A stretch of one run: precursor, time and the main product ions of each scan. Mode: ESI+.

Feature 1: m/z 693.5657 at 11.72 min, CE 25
m/z;intensidad
77.0628;3.3
85.0972;0.7
184.0742;1.3
300.8269;0.6
341.3073;1.5
353.2462;1.3
387.2909;0.7
409.2710;1.1
486.4106;0.8
575.6104;0.6
623.2491;0.7
693.5557;100.0

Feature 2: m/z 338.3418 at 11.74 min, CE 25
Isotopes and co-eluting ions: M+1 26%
m/z;intensidad
81.0705;11.1
83.0862;17.6
84.0815;100.0
85.0845;5.3
85.1018;18.3
88.1129;28.5
95.0862;10.4
97.0653;8.2
97.1017;22.4
107.0862;7.2
109.1017;9.5
111.1171;13.1
114.0915;7.4
118.1192;4.7
135.1168;10.2
149.1331;10.2
155.1179;15.6
163.1491;6.6
289.2975;5.5
303.3045;12.9
321.3152;16.0

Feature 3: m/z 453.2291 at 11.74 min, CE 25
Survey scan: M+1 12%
m/z;intensidad
95.0864;2.9
102.1283;100.0
167.0340;3.2
197.2027;2.8
311.2904;2.8

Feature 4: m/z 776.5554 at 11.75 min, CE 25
m/z;intensidad
86.0970;4.8
167.9797;13.4
184.0735;100.0
185.0771;23.4
185.9909;6.3
186.0779;9.5
252.1320;2.0
565.6371;2.3
652.6015;6.5
733.5074;3.5
776.5525;94.4

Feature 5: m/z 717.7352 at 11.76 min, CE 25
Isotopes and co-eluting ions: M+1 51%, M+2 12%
m/z;intensidad
84.0815;3.3
125.1077;100.0
522.5977;5.8
593.6350;91.1
674.6937;3.7
717.7340;7.5

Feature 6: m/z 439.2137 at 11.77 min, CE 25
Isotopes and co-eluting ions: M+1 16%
m/z;intensidad
86.8127;7.0
88.1132;33.2
97.4812;8.5
102.1283;100.0
102.8470;6.2
131.3434;6.6
135.2083;6.3
149.8904;6.3

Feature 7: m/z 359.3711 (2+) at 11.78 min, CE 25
m/z;intensidad
84.0813;2.5
97.4848;2.6
337.8500;100.0
338.3516;28.0
344.8575;5.9
350.8579;2.1
359.3711;2.9
660.6732;2.1

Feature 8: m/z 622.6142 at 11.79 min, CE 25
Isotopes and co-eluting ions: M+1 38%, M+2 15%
m/z;intensidad
88.0763;2.9
90.0157;1.4
215.2471;1.6
300.8272;1.6
311.2945;29.8
338.3027;1.0
338.3418;36.9
356.3507;2.6
427.0080;1.7
446.7363;1.5
502.9829;1.8
622.6127;100.0

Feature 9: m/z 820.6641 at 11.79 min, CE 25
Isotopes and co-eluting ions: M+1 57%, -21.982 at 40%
m/z;intensidad
184.0736;17.2
185.0780;1.4
370.3518;1.1
534.6970;1.2
820.6641;100.0

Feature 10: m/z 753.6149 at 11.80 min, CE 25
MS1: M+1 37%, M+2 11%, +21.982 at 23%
m/z;intensidad
86.0970;3.4
184.0735;100.0
579.6695;2.2
579.7505;3.7

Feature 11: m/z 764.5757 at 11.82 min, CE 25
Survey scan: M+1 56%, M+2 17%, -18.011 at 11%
m/z;intensidad
102.1283;100.0
184.0734;6.4

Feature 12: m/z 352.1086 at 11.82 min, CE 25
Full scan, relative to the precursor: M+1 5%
m/z;intensidad
100.9814;6.5
102.1283;100.0
120.9881;5.7
145.1266;6.5
155.9518;6.7
162.9299;5.5
168.8639;5.9
203.0441;7.2
218.9257;6.5

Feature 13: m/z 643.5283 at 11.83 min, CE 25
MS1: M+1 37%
m/z;intensidad
141.9854;1.4
230.1841;1.6
275.9573;1.6
339.2887;3.0
351.7948;1.6
361.2682;2.3
643.5203;100.0

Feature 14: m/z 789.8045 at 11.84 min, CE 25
m/z;intensidad
86.0973;4.6
123.0924;2.3
184.0736;100.0
185.0770;13.4
207.1600;4.7
208.1451;2.4
565.6409;4.3
715.7170;2.3
789.8036;33.6

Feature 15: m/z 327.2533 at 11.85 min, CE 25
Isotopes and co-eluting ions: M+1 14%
m/z;intensidad
81.0707;51.5
89.0599;50.7
107.0861;29.2
109.1018;55.3
125.0554;27.3
127.1120;50.4
150.8369;26.2
205.9931;33.2
327.2526;100.0

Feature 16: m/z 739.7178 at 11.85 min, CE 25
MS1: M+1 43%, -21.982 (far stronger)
m/z;intensidad
147.0898;13.0
184.0735;5.9
218.1292;7.8
608.6719;5.2
615.6176;35.1
681.2023;4.4
739.7163;100.0

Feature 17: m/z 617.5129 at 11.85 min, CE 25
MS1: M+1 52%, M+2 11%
m/z;intensidad
125.0675;8.8
312.2543;10.0
473.1222;8.5
488.7244;8.6
579.7521;31.8
617.5068;100.0

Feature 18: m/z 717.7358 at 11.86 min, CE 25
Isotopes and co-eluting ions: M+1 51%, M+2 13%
m/z;intensidad
84.0815;3.6
125.1077;96.0
522.5980;6.3
593.6349;100.0
674.6935;4.4
717.7345;10.1

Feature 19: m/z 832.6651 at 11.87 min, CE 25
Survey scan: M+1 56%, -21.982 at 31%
m/z;intensidad
208.1612;0.6
832.6643;100.0

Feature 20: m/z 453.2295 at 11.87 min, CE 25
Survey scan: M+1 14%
m/z;intensidad
102.1283;100.0
251.1122;2.9
266.9261;2.6
305.8914;2.9

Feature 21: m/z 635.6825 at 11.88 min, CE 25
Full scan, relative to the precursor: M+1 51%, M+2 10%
m/z;intensidad
99.8613;0.7
114.0918;27.2
118.1057;0.7
183.1489;0.6
211.1194;0.8
229.7555;0.7
342.8341;0.6
371.3410;0.6
522.5974;22.3
635.6818;100.0

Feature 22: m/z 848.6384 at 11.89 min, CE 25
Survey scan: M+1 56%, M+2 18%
m/z;intensidad
160.8858;1.1
184.0737;6.4
395.9046;1.2
663.6196;3.7
848.6393;100.0

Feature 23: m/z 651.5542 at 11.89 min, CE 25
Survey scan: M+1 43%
m/z;intensidad
284.2957;1.3
285.2989;1.9
377.3944;1.0
542.8492;1.1
633.6410;9.7
651.5538;100.0

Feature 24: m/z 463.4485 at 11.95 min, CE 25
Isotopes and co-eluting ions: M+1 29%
m/z;intensidad
115.8604;0.6
407.3854;1.1
463.4486;100.0

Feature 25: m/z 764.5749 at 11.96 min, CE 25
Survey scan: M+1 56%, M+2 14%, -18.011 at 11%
m/z;intensidad
102.1283;100.0
184.0736;4.7
579.6897;3.7
579.7658;2.7

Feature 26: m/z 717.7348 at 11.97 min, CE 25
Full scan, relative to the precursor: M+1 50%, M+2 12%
m/z;intensidad
84.0815;4.8
125.1076;100.0
196.1444;2.8
522.5975;5.5
593.6348;93.5
674.6942;5.7
717.7360;11.3

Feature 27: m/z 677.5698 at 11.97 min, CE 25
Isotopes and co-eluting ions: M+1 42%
m/z;intensidad
225.1926;1.0
306.9861;0.9
320.6670;1.1
357.3584;1.1
464.9452;1.0
662.2721;1.0
677.5695;100.0

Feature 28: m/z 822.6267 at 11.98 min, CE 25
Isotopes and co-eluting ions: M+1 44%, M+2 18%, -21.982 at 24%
m/z;intensidad
81.0119;1.5
120.9664;10.6
146.9823;2.4
164.0084;21.8
184.0739;9.6
259.1396;1.5
448.3986;1.7
568.3561;1.7
659.5970;6.3
681.5789;13.6
702.4089;1.8
744.5823;1.7
763.5673;2.7
779.5577;6.9
822.6216;100.0

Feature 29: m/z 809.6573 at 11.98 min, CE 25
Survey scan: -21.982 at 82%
m/z;intensidad
83.8952;0.9
86.0972;1.5
89.9562;1.3
89.9624;5.3
117.0096;0.8
146.9825;2.1
184.0743;1.7
255.7463;0.9
264.2699;1.4
346.1066;0.9
626.5881;3.9
699.8107;1.1
736.1827;1.0
750.5742;3.7
809.6580;100.0

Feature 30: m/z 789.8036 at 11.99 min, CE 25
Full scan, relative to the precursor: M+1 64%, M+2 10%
m/z;intensidad
86.0971;4.0
123.0921;5.1
124.9998;2.8
184.0735;100.0
185.0772;12.9
207.1613;6.6
208.1452;3.4
225.1713;3.6
565.6392;5.6
579.7177;2.4
715.7164;4.3
789.8027;48.8

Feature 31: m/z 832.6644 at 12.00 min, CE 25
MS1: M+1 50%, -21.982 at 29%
m/z;intensidad
184.0733;0.7
208.1610;0.5
832.6639;100.0

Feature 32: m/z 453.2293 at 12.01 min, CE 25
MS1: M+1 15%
m/z;intensidad
102.1283;100.0
253.0748;2.8
300.8647;3.0
428.7862;2.6

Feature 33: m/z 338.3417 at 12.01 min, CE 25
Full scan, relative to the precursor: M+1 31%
m/z;intensidad
81.0706;15.0
83.0863;34.7
84.0816;16.5
88.1126;55.2
95.0862;21.7
97.0658;11.2
97.1018;24.0
111.1171;12.1
114.0918;19.9
121.1018;12.7
125.1332;9.3
135.1165;15.8
149.1330;18.1
156.1391;10.4
162.0360;7.5
177.1648;10.0
196.9643;8.5
303.3059;42.8
321.3150;29.9
338.3411;100.0

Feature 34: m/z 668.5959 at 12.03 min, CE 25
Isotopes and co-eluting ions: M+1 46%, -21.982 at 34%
m/z;intensidad
167.1528;1.1
668.5956;100.0

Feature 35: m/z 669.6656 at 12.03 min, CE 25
m/z;intensidad
148.0758;100.0
494.5276;4.8
522.5312;5.8
522.5986;56.0
533.6884;4.5
556.3505;4.6

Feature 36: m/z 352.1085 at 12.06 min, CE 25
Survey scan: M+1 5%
m/z;intensidad
91.0485;6.4
102.1283;100.0
223.7920;7.1

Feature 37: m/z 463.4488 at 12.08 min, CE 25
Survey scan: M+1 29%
m/z;intensidad
115.8562;0.7
115.8645;0.7
407.3846;1.1
463.4487;100.0

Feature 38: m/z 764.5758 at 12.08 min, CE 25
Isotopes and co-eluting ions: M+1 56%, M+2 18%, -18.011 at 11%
m/z;intensidad
102.1283;100.0
184.0735;3.2

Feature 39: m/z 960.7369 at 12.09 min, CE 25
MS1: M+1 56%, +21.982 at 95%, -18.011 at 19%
m/z;intensidad
214.1792;4.8
250.2524;18.7
252.2680;9.5
264.2688;100.0
282.2794;13.8
550.3355;5.2
584.2462;4.8
588.6131;4.6
600.6008;10.7
618.6146;33.6

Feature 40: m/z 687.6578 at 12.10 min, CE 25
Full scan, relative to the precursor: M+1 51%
m/z;intensidad
149.1208;7.7
161.0663;7.9
166.0664;48.5
263.8345;8.0
522.5945;25.9
539.0638;8.8
579.6663;17.7
579.7570;18.0
687.6575;100.0

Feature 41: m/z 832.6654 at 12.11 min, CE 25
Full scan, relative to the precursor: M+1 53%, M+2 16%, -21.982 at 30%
m/z;intensidad
184.0738;0.6
208.1706;0.9
832.6639;100.0

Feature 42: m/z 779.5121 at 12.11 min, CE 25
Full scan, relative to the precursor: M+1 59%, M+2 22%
m/z;intensidad
128.9594;0.9
139.9001;0.9
405.8930;1.1
508.0857;1.0
662.7376;1.0
779.5108;100.0

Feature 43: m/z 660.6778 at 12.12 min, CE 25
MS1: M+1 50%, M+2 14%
m/z;intensidad
95.0863;0.7
97.1019;0.7
104.0102;0.7
111.0924;0.8
139.0868;17.2
243.2574;0.7
296.3329;1.2
354.7717;0.7
522.5969;7.5
534.5994;3.9
591.6201;1.0
660.6778;100.0

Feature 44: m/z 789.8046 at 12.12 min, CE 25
m/z;intensidad
86.0972;4.3
124.9998;2.3
184.0735;100.0
185.0772;3.1
207.1613;2.4
789.8038;17.0

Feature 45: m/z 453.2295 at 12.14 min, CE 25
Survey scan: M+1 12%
m/z;intensidad
102.1283;100.0

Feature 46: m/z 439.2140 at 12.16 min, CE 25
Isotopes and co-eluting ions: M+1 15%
m/z;intensidad
88.1125;33.0
102.1283;100.0
157.1775;4.6
349.9244;4.5

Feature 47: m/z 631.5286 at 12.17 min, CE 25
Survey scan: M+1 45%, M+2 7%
m/z;intensidad
125.8364;3.2
162.1373;3.1
192.1533;3.2
202.1968;2.7
204.8668;3.2
262.2520;16.6
263.2574;13.7
264.2682;7.2
265.2719;3.4
298.1919;2.8
309.3422;2.9
313.2761;3.2
593.3973;2.9
631.5284;100.0

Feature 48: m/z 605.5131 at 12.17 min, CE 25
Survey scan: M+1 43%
m/z;intensidad
80.7870;5.8
81.0707;7.3
97.4831;26.5
596.6705;6.0
605.5120;100.0

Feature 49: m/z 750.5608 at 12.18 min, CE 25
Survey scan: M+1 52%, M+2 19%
m/z;intensidad
88.1128;100.0
90.0918;3.2
184.0738;26.5
185.0772;3.5
212.9679;3.0
618.9800;3.7

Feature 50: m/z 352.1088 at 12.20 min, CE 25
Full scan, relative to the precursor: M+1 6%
m/z;intensidad
102.1283;100.0
223.8492;4.3
249.8246;3.9

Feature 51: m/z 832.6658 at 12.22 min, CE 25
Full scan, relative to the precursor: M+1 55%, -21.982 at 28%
m/z;intensidad
175.9174;1.7
184.0734;7.1
288.9242;1.5
439.1013;1.5
832.6637;100.0

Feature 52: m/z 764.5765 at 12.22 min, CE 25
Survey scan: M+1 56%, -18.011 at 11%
m/z;intensidad
102.1283;100.0
184.0737;2.9

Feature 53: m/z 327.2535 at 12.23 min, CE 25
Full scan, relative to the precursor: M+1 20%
m/z;intensidad
89.0554;29.7
89.0604;94.8
95.0859;70.5
127.1119;100.0
153.8482;26.2
212.8552;29.8
216.1707;32.4
245.9244;33.4
306.3196;34.8
327.2526;99.6

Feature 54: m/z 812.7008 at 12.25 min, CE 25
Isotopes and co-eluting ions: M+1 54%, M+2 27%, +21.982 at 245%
m/z;intensidad
81.0709;2.6
86.0971;2.3
97.1018;2.4
109.1016;3.9
146.9821;5.9
184.0735;8.2
207.9978;7.1
254.2816;2.1
266.2836;11.2
284.2948;28.2
302.3058;7.9
346.7245;2.0
349.3466;2.8
366.3749;3.3
513.6680;2.0
535.3003;2.3
614.6212;6.1
632.6345;100.0
632.7394;4.4
650.6432;16.4
753.5972;4.0

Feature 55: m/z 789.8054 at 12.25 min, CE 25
m/z;intensidad
86.0968;4.0
123.0920;3.1
184.0736;100.0
185.0769;5.0
207.1607;5.1
208.1449;3.4
225.1719;2.7
565.6405;5.0
715.7192;3.2
789.8030;42.0

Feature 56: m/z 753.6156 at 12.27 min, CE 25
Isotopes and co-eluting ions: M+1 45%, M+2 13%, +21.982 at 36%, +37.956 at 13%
m/z;intensidad
75.9156;2.4
86.0972;4.8
145.0804;2.2
184.0735;100.0
224.1899;2.1
481.7355;2.6
579.6565;6.0
579.7497;3.9

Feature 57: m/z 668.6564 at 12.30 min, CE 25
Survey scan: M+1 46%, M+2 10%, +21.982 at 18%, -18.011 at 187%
m/z;intensidad
116.0437;1.7
311.2949;35.9
384.3840;30.7
454.5111;1.8
507.3481;1.9
606.6165;4.5
668.6621;100.0

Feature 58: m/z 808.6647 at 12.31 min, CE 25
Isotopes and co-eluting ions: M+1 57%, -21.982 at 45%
m/z;intensidad
184.0738;1.7
202.1502;0.6
202.1708;1.7
808.6644;100.0

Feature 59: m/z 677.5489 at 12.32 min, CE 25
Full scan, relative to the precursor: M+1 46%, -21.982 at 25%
m/z;intensidad
454.0782;3.2
473.9523;3.1
506.9012;3.3
652.4534;3.5
677.5496;100.0

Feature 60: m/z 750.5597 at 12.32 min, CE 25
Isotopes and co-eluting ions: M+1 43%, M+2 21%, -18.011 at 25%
m/z;intensidad
88.1128;100.0
184.0737;20.2
222.0886;4.2
250.7619;4.1
353.8577;4.6
497.0874;4.6
545.5412;4.6

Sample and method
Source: Homo sapiens
MS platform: Thermo Q Exactive Orbitrap
This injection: a blank or control run
Genotype: control shRNA (shNC)
Strain: RCC4
Extract: methanol-chloroform lipid extraction
Material: renal cancer cells
Medium: DMEM with 10% fetal bovine serum
Method: positive ion mode
Dataset: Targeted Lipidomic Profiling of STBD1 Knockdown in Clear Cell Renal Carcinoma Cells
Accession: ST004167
